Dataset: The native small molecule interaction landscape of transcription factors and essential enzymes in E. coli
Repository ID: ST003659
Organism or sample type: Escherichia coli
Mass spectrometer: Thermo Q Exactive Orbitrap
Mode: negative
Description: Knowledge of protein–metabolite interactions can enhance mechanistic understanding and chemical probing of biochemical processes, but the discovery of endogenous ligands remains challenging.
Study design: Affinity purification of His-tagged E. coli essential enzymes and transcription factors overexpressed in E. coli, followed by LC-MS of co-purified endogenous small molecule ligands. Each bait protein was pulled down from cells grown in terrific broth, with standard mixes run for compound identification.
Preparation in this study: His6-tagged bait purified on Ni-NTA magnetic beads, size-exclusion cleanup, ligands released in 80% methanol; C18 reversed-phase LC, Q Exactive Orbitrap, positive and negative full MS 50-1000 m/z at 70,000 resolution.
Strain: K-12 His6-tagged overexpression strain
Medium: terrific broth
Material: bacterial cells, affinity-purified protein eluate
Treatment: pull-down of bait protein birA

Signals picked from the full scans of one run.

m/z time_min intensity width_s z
442.865 1.21 1.7e5 20 -
293.920 1.21 1.4e5 14 -
330.880 1.21 1.3e5 18 -
202.952 1.23 1.2e6 22 -
165.040 1.23 1.1e6 22 1
387.878 1.23 3.0e5 15 -
384.875 1.23 1.5e5 19 -
134.893 1.25 1.7e6 18 -
436.844 1.25 3.3e5 26 -
125.899 1.25 1.5e5 8 -
370.872 1.27 3.0e5 26 -
149.008 1.27 2.5e5 24 -
304.900 1.27 2.0e5 27 -
135.893 1.27 1.9e5 18 -
171.959 1.29 1.9e5 22 -
211.952 1.29 1.6e5 21 -
125.899 1.35 1.3e5 10 -
231.087 1.43 1.6e5 27 -
200.092 1.45 1.8e5 28 -
178.902 1.45 1.3e5 55 -
156.029 1.51 1.7e5 35 -
198.040 3.39 3.5e5 17 1
170.081 3.49 6.8e5 17 1
277.129 3.49 3.8e5 17 1
126.091 3.49 2.3e5 18 1
168.029 3.49 2.1e5 19 -
152.034 3.58 3.5e5 14 1
228.123 3.70 3.4e5 12 1
335.171 3.90 1.4e5 14 1
165.018 3.94 1.7e5 314 1
232.924 3.94 1.5e5 150 -
140.107 4.05 2.3e5 19 1
184.097 4.07 8.1e5 20 1
253.082 4.11 1.3e5 9 -
243.160 4.20 2.3e5 6 1
193.099 4.79 3.3e5 6 -
241.144 4.92 1.7e5 23 1
170.978 5.05 2.7e5 244 -
133.013 5.07 1.9e5 192 -
242.176 5.17 1.3e6 6 1
216.853 5.17 3.8e5 23 -
195.905 5.20 8.7e5 117 -
133.068 5.20 1.6e5 9 -
133.068 5.30 2.0e5 17 -
130.050 5.49 2.8e5 421 -
311.186 5.51 1.4e5 6 -
159.083 5.62 5.3e5 22 1
162.959 5.66 1.6e5 45 -
228.931 5.72 1.4e5 38 -
244.985 5.75 1.4e5 10 -
167.052 5.98 1.7e5 120 -
157.122 6.06 1.5e6 15 1
154.946 6.17 5.4e5 250 -
172.957 6.19 9.9e5 255 -
177.076 6.19 1.6e5 278 -
160.060 6.21 1.3e5 279 -
294.831 6.27 1.7e5 62 1
216.853 6.30 6.4e5 66 -
217.853 6.30 1.5e5 67 -
227.165 6.32 2.3e5 9 1
116.927 6.40 9.5e6 81 -
194.905 6.40 5.1e6 119 -
117.927 6.40 1.2e6 77 1
272.883 6.40 8.7e5 59 -
238.869 6.40 7.4e5 60 -
118.926 6.40 3.0e5 79 -
192.910 6.40 2.6e5 125 -
114.933 6.40 2.6e5 80 -
196.902 6.40 2.1e5 119 -
273.883 6.40 1.9e5 51 -
239.871 6.42 4.1e5 60 -
293.176 6.48 7.1e5 11 -
171.138 6.50 7.7e5 12 1
120.065 6.50 2.4e5 432 -
309.170 6.50 1.3e5 10 -
221.121 6.54 1.8e5 14 -
294.179 6.57 1.3e5 11 -
148.076 6.61 1.8e5 451 -
240.870 6.65 1.0e6 60 -
237.871 6.65 6.8e5 60 -
234.872 6.65 6.1e5 60 -
236.870 6.65 4.0e5 60 -
125.899 6.65 1.3e5 27 -
242.872 6.67 4.3e5 60 -
185.154 6.69 2.3e5 12 -
313.238 6.71 1.7e5 7 -
221.121 6.77 2.0e6 6 1
447.134 6.79 1.8e5 10 -
162.892 6.81 9.0e5 105 -
165.040 6.84 1.2e6 15 1
318.207 6.84 1.0e6 5 1
193.071 6.84 1.0e6 7 1
135.893 6.84 2.3e5 111 -
199.169 6.86 1.9e6 6 1
279.917 6.90 5.0e5 5 -
350.896 6.90 3.2e5 4 -
348.899 6.90 2.5e5 4 -
270.207 6.90 2.2e5 6 -
444.972 6.92 1.4e5 5 -
281.143 6.92 1.3e5 12 -
412.966 6.94 1.7e5 11 -
277.144 6.94 1.3e5 10 -
314.939 6.96 1.6e5 5 -
299.259 6.98 1.6e5 9 1
160.892 7.00 6.1e5 109 -
213.185 7.00 4.8e5 9 1
161.893 7.00 3.7e5 109 -
121.065 7.02 5.1e5 17 1
161.912 7.02 2.4e5 97 -
494.969 7.04 1.6e5 6 -
227.201 7.12 8.6e6 6 1
159.893 7.12 5.8e5 104 -
156.894 7.12 5.4e5 104 -
158.892 7.12 3.4e5 104 -
123.901 7.17 4.2e5 97 -
341.280 7.17 1.6e5 6 -
125.899 7.17 1.4e5 25 -
184.983 7.19 1.1e6 5 -
164.894 7.19 3.6e5 107 -
226.181 7.19 3.5e5 11 -
361.205 7.21 2.3e5 4 -
307.158 7.21 1.6e5 5 -
212.074 7.23 3.8e5 445 -
239.059 7.25 5.0e6 7 1
297.152 7.25 3.0e6 8 1
223.028 7.25 2.9e6 6 1
240.058 7.25 6.5e5 7 -
224.027 7.25 4.4e5 6 -
265.147 7.26 1.0e8 6 1
648.418 7.26 1.7e6 5 1
365.072 7.26 1.5e6 7 1
553.284 7.26 2.6e5 5 -
253.217 7.26 2.3e5 7 -
594.962 7.26 2.2e5 6 -
408.205 7.26 2.1e5 5 -
671.440 7.26 2.0e5 7 -
241.217 7.28 3.0e6 8 1
439.112 7.28 2.1e5 7 -
134.893 7.30 2.2e6 114 -
136.890 7.30 7.3e5 109 -
180.841 7.30 2.6e5 72 -
178.843 7.30 2.5e5 74 -
585.016 7.30 1.5e5 5 -
125.899 7.30 1.4e5 12 -
265.108 7.32 1.2e6 5 1
194.905 7.32 9.2e5 16 -
145.049 7.32 4.0e5 7 -
385.165 7.32 4.0e5 5 1
431.170 7.32 3.0e5 5 -
272.883 7.32 2.6e5 13 -
119.049 7.32 1.9e5 5 -
294.830 7.32 1.3e5 16 -
321.174 7.34 6.5e5 5 -
279.232 7.37 2.0e5 7 -
271.227 7.37 1.9e5 11 -
311.168 7.39 5.3e6 8 1
165.073 7.39 1.9e5 30 -
279.163 7.41 3.2e5 6 -
309.174 7.43 6.4e5 5 -
381.337 7.43 1.9e5 6 -
267.232 7.43 1.4e5 8 -
255.232 7.44 1.0e8 6 1
221.103 7.46 2.8e5 5 -
195.905 7.46 1.4e5 16 -
299.026 7.48 1.6e5 19 -
353.200 7.50 3.8e5 5 -
374.244 7.50 3.0e5 5 -
196.983 7.52 3.0e6 6 1
156.012 7.52 6.0e5 6 -
356.000 7.52 4.9e5 6 -
335.189 7.52 2.8e5 5 -
136.006 7.52 1.4e5 5 -
281.248 7.54 5.1e6 6 1
218.985 7.54 8.4e5 8 -
425.109 7.54 4.5e5 7 1
385.177 7.54 4.1e5 5 -
402.006 7.54 2.8e5 6 -
355.167 7.54 2.3e5 5 -
183.010 7.54 2.3e5 7 -
399.990 7.54 1.3e5 6 -
325.184 7.56 3.1e7 7 1
293.179 7.56 3.2e6 5 1
397.226 7.56 2.2e5 5 -
768.491 7.56 1.9e5 5 1
731.477 7.56 1.7e5 7 1
125.899 7.56 1.4e5 14 -
788.975 7.58 5.2e5 5 -
163.060 7.60 5.7e5 22 -
279.123 7.60 2.9e5 5 -
299.259 7.60 2.3e5 6 -
193.071 7.60 2.0e5 7 -
269.248 7.62 2.5e6 10 1
485.278 7.62 4.7e5 5 -
529.304 7.64 5.0e5 5 1
339.199 7.66 6.5e6 8 1
573.331 7.66 3.1e5 5 -
135.044 7.68 2.0e6 6 1
347.243 7.68 7.8e5 6 1
307.195 7.72 4.6e5 6 -
337.205 7.74 3.2e6 5 1
295.264 7.74 3.6e5 5 -
267.091 7.76 3.2e6 6 -
251.059 7.76 8.8e5 6 -
413.196 7.76 4.5e5 7 1
268.090 7.76 4.0e5 6 -
269.087 7.76 3.3e5 6 -
417.249 7.78 1.9e5 19 -
473.282 7.80 3.1e5 5 -
283.264 7.82 7.2e7 5 1
381.231 7.84 2.6e6 5 1
363.221 7.84 1.1e6 5 -
364.270 7.84 1.3e5 12 -
321.210 7.86 7.4e5 4 -
313.078 7.88 9.0e5 6 -
425.257 7.88 8.4e5 5 -
351.221 7.90 1.9e5 5 -
314.077 7.90 1.6e5 6 -
297.047 7.90 1.6e5 7 -
469.283 7.92 5.6e5 6 -
513.310 7.94 3.0e5 4 -
564.343 7.96 2.2e5 5 -
117.018 7.98 1.3e5 487 -
163.112 7.98 1.3e5 10 -
297.279 8.02 1.8e5 6 -
391.252 8.12 6.5e5 4 -
409.261 8.12 2.5e5 5 -
311.295 8.22 1.1e6 5 1
295.122 8.22 5.1e5 5 -
375.275 8.24 3.9e5 5 -
465.430 8.24 2.6e5 7 1
207.138 8.24 1.5e5 25 -
389.218 8.24 1.5e5 44 -
341.109 8.28 2.4e5 5 -
385.259 8.28 2.3e5 31 -
166.039 8.32 2.1e5 6 -
193.071 8.34 3.3e6 6 1
267.091 8.34 2.7e6 6 -
165.040 8.34 2.2e6 7 -
251.059 8.34 8.1e5 6 -
149.008 8.34 6.3e5 7 -
268.090 8.34 3.4e5 5 -
194.071 8.34 3.1e5 5 -
364.270 8.34 3.0e5 13 -
269.087 8.34 2.9e5 5 -
177.040 8.34 1.7e5 6 -
167.037 8.34 1.3e5 7 -
329.288 8.36 1.3e7 49 1
327.236 8.36 1.3e5 50 -
1205.732 8.38 1.6e5 5 -
343.303 8.38 1.3e5 22 -
205.159 8.40 6.8e6 5 1
897.549 8.40 1.1e6 6 1
941.575 8.40 1.0e6 6 1
853.523 8.40 8.7e5 6 1
985.601 8.40 8.6e5 6 1
1029.627 8.40 6.9e5 5 1
297.047 8.40 6.6e5 7 -
809.497 8.40 6.3e5 6 1
1073.653 8.40 4.9e5 6 1
765.470 8.40 4.3e5 5 1
1117.680 8.40 3.4e5 6 1
357.283 8.40 3.2e5 27 1
1161.706 8.40 2.4e5 6 -
721.444 8.40 1.6e5 5 -
327.308 8.44 1.2e7 25 1
331.284 8.44 4.9e5 31 1
401.327 8.44 2.0e5 28 -
301.165 8.44 1.7e5 13 -
955.591 8.46 1.7e5 5 -
999.617 8.46 1.4e5 5 -
371.065 8.48 2.3e5 16 -
345.283 8.50 2.9e5 27 -
387.275 8.52 2.0e6 33 1
449.221 8.52 2.2e5 46 -
108.995 8.52 1.6e5 30 -
407.265 8.54 1.5e6 50 -
219.175 8.54 1.0e6 9 1
329.251 8.54 5.8e5 47 1
154.946 8.54 5.5e5 85 -
391.234 8.54 4.9e5 40 1
169.031 8.54 3.5e5 60 -
228.965 8.54 2.8e5 69 -
152.967 8.54 2.6e5 54 -
343.267 8.54 2.4e5 38 -
463.238 8.54 1.5e5 34 -
401.291 8.54 1.3e5 36 -
403.270 8.61 7.4e5 46 -
389.272 8.61 2.2e5 48 -
387.239 8.61 1.5e5 49 -
168.998 8.63 1.2e6 67 -
419.265 8.63 2.7e5 40 -
339.326 8.65 3.2e5 6 -
150.988 8.71 7.8e5 72 -
432.296 8.71 2.7e5 45 1
507.478 8.71 2.6e5 10 -
295.122 8.75 2.3e5 6 -
193.071 8.75 1.8e5 6 -
408.267 8.77 4.0e5 40 -
321.192 8.77 3.0e5 10 -
367.197 8.77 2.9e5 9 -
465.270 8.77 2.5e5 31 -
405.286 8.79 3.5e7 41 1
331.267 8.79 4.6e6 44 1
479.304 8.79 2.6e6 60 1
403.306 8.79 1.8e6 43 -
465.252 8.79 1.0e6 42 1
167.019 8.79 8.5e5 65 -
461.294 8.79 5.6e5 42 -
389.254 8.79 5.4e5 40 -
464.275 8.79 3.8e5 68 -
794.571 8.79 2.9e5 48 1
419.301 8.79 2.9e5 48 -
478.327 8.79 2.6e5 43 -
481.283 8.79 2.6e5 37 -
433.316 8.79 2.5e5 41 -
404.273 8.79 2.1e5 42 -
385.296 8.79 2.1e5 59 -
437.240 8.79 1.8e5 30 -
447.242 8.79 1.8e5 48 -
467.231 8.79 1.7e5 66 -
409.244 8.79 1.6e5 31 -
203.092 8.79 1.3e5 105 -
470.260 8.79 1.3e5 46 -
483.263 8.81 6.6e5 56 1
467.286 8.81 1.8e5 39 -
175.060 8.81 1.7e5 94 -
641.572 8.81 1.5e5 33 -
445.240 8.81 1.5e5 55 -
719.486 8.83 4.2e5 3 -
697.291 8.87 2.9e6 5 1
681.296 8.87 1.9e6 6 1
447.133 8.87 1.1e6 6 -
395.389 8.89 2.8e5 12 -
715.591 8.89 1.8e5 31 -
467.250 8.89 1.4e5 33 -
355.176 8.89 1.3e5 57 -
477.325 8.90 7.0e5 38 -
375.257 8.90 6.6e5 41 1
404.309 8.90 4.9e5 50 -
793.569 8.90 4.0e5 16 -
449.294 8.90 3.3e5 74 -
443.242 8.90 3.0e5 57 -
501.229 8.90 2.9e5 59 1
717.569 8.90 2.0e5 64 1
462.295 8.90 2.0e5 38 -
523.239 8.90 1.7e5 49 -
291.144 8.90 1.6e5 81 -
265.031 8.90 1.6e5 7 -
169.998 8.90 1.3e5 49 -
453.270 8.92 8.1e5 64 -
226.986 8.92 3.0e5 76 -
433.245 9.06 1.6e5 53 -
465.270 9.10 1.6e5 14 -
250.144 9.12 2.7e5 6 -
379.279 9.19 1.8e5 72 -
248.079 9.21 1.4e5 7 -
379.268 9.23 1.9e5 70 -
198.113 9.27 1.3e5 39 -
454.272 9.29 2.3e5 65 -
391.288 9.31 4.2e5 81 -
541.250 9.31 1.7e5 81 -
511.257 9.33 7.5e5 59 1
435.260 9.33 6.9e5 49 1
265.032 9.33 2.3e5 13 -
439.246 9.33 1.5e5 42 -
199.133 9.33 1.3e5 15 -
375.202 9.33 1.3e5 80 -
451.552 9.37 1.3e5 7 -
451.039 9.43 1.6e5 8 -
673.441 9.43 1.4e5 21 -
825.107 9.46 4.6e5 5 1
231.123 9.46 1.3e5 74 -
265.030 9.60 2.2e5 21 -
525.328 9.62 4.6e5 25 -
135.893 9.62 1.8e5 35 -
285.065 9.66 1.5e5 57 -
227.055 9.68 1.3e5 14 -
301.093 9.68 1.3e5 74 -
803.196 9.75 2.0e6 8 -
804.197 9.75 1.7e6 8 1
820.186 9.75 2.2e5 7 -
240.063 9.75 1.9e5 13 -
165.040 9.77 6.1e6 15 1
149.008 9.77 1.6e6 14 -
224.027 9.77 6.4e5 14 -
166.039 9.77 6.3e5 15 -
793.167 9.77 4.0e5 8 1
150.008 9.77 1.8e5 13 -
387.097 9.79 2.2e5 10 -
265.265 9.79 2.2e5 19 -
367.358 9.79 2.1e5 13 -
1119.713 9.81 2.9e5 6 1
451.552 9.83 1.5e5 19 -
297.047 9.85 6.6e5 13 -
314.077 9.85 5.7e5 13 -
239.059 9.87 7.9e6 15 -
223.028 9.87 5.2e6 15 1
313.078 9.87 3.0e6 13 -
877.215 9.87 2.6e6 9 -
878.216 9.87 2.3e6 9 -
879.214 9.87 2.1e6 9 1
240.058 9.87 9.8e5 15 -
241.056 9.87 7.8e5 15 -
867.186 9.87 7.3e5 9 1
894.205 9.87 4.3e5 9 1
265.037 9.91 1.4e5 6 -
